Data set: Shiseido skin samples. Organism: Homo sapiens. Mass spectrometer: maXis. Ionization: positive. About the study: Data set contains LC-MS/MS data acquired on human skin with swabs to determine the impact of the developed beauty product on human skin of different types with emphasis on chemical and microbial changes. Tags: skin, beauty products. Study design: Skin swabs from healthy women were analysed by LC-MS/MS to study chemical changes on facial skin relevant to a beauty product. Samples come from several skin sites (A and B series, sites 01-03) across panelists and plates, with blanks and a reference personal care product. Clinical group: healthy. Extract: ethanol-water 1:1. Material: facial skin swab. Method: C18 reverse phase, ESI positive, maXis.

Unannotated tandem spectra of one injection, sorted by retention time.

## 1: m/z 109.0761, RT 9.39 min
- S (over 25%): 109.0772
- M (5 to 25%): 109.1058

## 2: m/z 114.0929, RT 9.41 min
- S (over 25%): 114.0909
- M (5 to 25%): 86.0602

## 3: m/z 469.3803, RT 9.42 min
- S (over 25%): 469.3777
- M (5 to 25%): 467.3719; 467.3294; 467.2637; 451.2979; 428.2778; 425.1303; 401.3461; 350.9947; 331.2455; 304.1604; 288.1771; 287.1752; 282.9844; 268.8256; 268.3008; 252.8737; 231.0366; 123.0958

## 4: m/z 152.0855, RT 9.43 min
- S (over 25%): 152.0816; 132.9693; 110.0590
- M (5 to 25%): 133.0804; 124.0874

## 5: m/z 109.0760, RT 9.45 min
- S (over 25%): 109.0762
- M (5 to 25%): 90.5077

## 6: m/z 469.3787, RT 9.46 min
- S (over 25%): 469.3777
- M (5 to 25%): 433.7451; 309.0931; 286.9792; 284.8361; 274.8777; 237.0497; 215.0915; 202.9485; 201.1081; 201.0855; 190.8994
- W (up to 5%): 467.8448; 217.2046

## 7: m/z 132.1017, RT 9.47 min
- S (over 25%): 132.1051; 117.0504; 116.9741; 111.0196; 86.1004
- M (5 to 25%): 120.0225

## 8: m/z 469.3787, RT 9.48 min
- S (over 25%): 469.3782
- M (5 to 25%): 461.9298; 184.8925; 182.8754; 117.0908; 104.9718; 101.0599
- W (up to 5%): 467.2661; 464.4877; 451.2993; 441.0036; 427.3564; 387.3882; 387.1552; 333.0920; 302.8974; 289.2334; 287.1764; 284.8076; 195.1705; 175.1311; 161.1639; 132.9854; 107.9696

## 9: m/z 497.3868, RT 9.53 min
- S (over 25%): 479.3970; 457.9694; 428.1956; 305.1516; 225.0542; 183.1344; 99.1167

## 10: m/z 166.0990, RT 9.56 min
- S (over 25%): 166.1014
- M (5 to 25%): 150.0649; 124.0864; 123.1135; 122.1590; 122.0113
- W (up to 5%): 120.0885

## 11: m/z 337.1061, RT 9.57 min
- S (over 25%): 337.1028
- M (5 to 25%): 335.2578; 335.1686; 291.9495
- W (up to 5%): 270.8751; 222.0276; 216.1600; 80.9611

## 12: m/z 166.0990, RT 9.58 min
- S (over 25%): 148.0849; 124.0883

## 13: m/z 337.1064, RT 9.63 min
- S (over 25%): 337.1058; 335.1721
- M (5 to 25%): 335.2271; 331.9841; 321.2659; 292.1129; 279.0830

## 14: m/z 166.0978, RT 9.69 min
- S (over 25%): 125.0718; 124.0885; 120.0776; 112.0744; 109.0776

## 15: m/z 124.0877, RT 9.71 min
- S (over 25%): 124.0868
- W (up to 5%): 83.0613

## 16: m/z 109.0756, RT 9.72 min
- S (over 25%): 109.0757
- M (5 to 25%): 109.0980

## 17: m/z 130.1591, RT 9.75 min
- S (over 25%): 130.1567
- W (up to 5%): 116.9594

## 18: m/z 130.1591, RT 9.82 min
- S (over 25%): 130.1604
- M (5 to 25%): 99.5110; 86.1029

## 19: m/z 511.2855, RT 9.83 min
- S (over 25%): 142.9383
- M (5 to 25%): 511.2800; 509.5128; 508.3093; 471.3816; 467.9912; 371.2190; 253.2561; 226.9522; 216.9236; 183.9636; 178.9614; 144.9473
- W (up to 5%): 447.0446; 444.8528; 442.9473; 294.9389; 283.2824

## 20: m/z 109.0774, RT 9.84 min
- S (over 25%): 109.0767; 107.0715

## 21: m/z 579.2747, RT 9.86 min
- S (over 25%): 164.9213; 142.9400
- M (5 to 25%): 579.2768; 576.3838; 468.9663; 443.2376; 384.9937; 363.9837; 288.9496; 284.9052; 210.9270; 182.9290; 160.9558; 85.0986
- W (up to 5%): 577.5287; 538.3964; 493.3938; 410.8501; 332.7278; 259.0896

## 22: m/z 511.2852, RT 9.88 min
- S (over 25%): 142.9395
- M (5 to 25%): 511.2860; 160.9485
- W (up to 5%): 144.9368

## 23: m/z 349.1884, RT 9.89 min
- S (over 25%): 349.1873
- M (5 to 25%): 347.1823; 279.9956; 225.1845; 213.0708; 190.9059; 182.9829; 165.9345; 140.9016
- W (up to 5%): 303.1537; 112.9443

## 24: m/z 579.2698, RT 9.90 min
- S (over 25%): 164.9211
- M (5 to 25%): 579.2680; 572.3502; 539.4064; 511.2893; 210.9253; 182.9308
- W (up to 5%): 577.5071; 569.5300; 563.4765; 543.2842; 529.2933; 513.2917; 511.0538; 369.3492; 345.2372; 342.8119; 315.0225; 289.1317; 238.1167; 226.9516; 216.9238; 166.9236; 165.9207; 164.9749; 144.9321; 142.9399

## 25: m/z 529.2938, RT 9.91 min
- S (over 25%): 529.2956; 512.2812; 511.2765; 160.9498; 142.9399
- M (5 to 25%): 527.5475; 527.3896; 522.4542; 513.2872; 387.3476; 298.3147; 269.9787; 233.9606; 190.9754; 179.1186; 158.9646; 158.9122; 144.9369
- W (up to 5%): 143.0749

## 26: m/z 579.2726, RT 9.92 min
- S (over 25%): 164.9212
- M (5 to 25%): 579.2702; 210.9266; 166.9158
- W (up to 5%): 577.4331; 370.3483; 368.8812; 311.0081; 243.9468; 237.1188; 216.9172; 142.9418

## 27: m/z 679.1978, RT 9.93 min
- S (over 25%): 511.2921; 458.3122; 447.2751; 312.8488; 312.3217; 310.8513; 142.9388
- M (5 to 25%): 676.8665; 562.3561; 553.3848; 522.7577; 512.2898; 510.9661; 501.3470; 485.3144; 448.2993; 430.9185; 337.1114; 336.7279; 328.8655; 308.8520; 294.8458; 283.8426; 266.8444; 255.2455; 221.1371; 216.9334; 160.9467

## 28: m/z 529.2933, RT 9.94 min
- S (over 25%): 511.2808; 226.9578; 158.9640; 142.9394
- M (5 to 25%): 527.2513; 526.3085; 512.2822; 511.5480; 363.9337; 360.8757; 345.2187; 294.9333; 294.0046; 291.1017; 284.9479; 242.0986; 144.9323
- W (up to 5%): 480.7392; 208.9168

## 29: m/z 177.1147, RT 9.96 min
- S (over 25%): 177.1114; 119.0897; 119.0485
- M (5 to 25%): 162.0408; 160.0917; 159.9687; 159.1323; 142.1806; 141.9590; 135.0656

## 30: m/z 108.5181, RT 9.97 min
- S (over 25%): 107.0165; 105.0196; 100.0101; 98.0139; 97.0271; 97.0067; 90.9460; 89.9630; 79.0177; 74.9386
- M (5 to 25%): 99.9549; 98.1081; 96.0145; 91.0060; 89.0025; 86.0248

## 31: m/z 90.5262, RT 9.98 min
- S (over 25%): 88.0239; 79.0196
- M (5 to 25%): 88.5239; 84.4588; 82.5340
- W (up to 5%): 90.5275

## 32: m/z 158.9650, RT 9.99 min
- S (over 25%): 149.9855; 141.9588; 135.9698; 131.9766; 117.9609; 113.9654; 97.9719
- M (5 to 25%): 150.9500; 147.9682; 146.9875; 143.9959; 140.9297; 139.9644; 138.9956; 137.9648; 133.9767; 130.9801; 125.9590; 116.9728; 114.0879; 99.9397; 96.9699; 90.9470
- W (up to 5%): 119.0456

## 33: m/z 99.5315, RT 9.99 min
- S (over 25%): 97.0287; 88.0235; 79.0197
- M (5 to 25%): 98.0100; 96.0072; 91.0280; 87.0032
- W (up to 5%): 98.0298; 90.0314

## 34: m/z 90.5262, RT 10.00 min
- S (over 25%): 88.0237; 79.0179

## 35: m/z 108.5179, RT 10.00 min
- S (over 25%): 99.0134; 98.0137; 96.0085; 90.9473; 87.0027
- M (5 to 25%): 105.0147; 102.9466; 100.9455; 97.0286; 91.0293; 88.0083; 81.9394
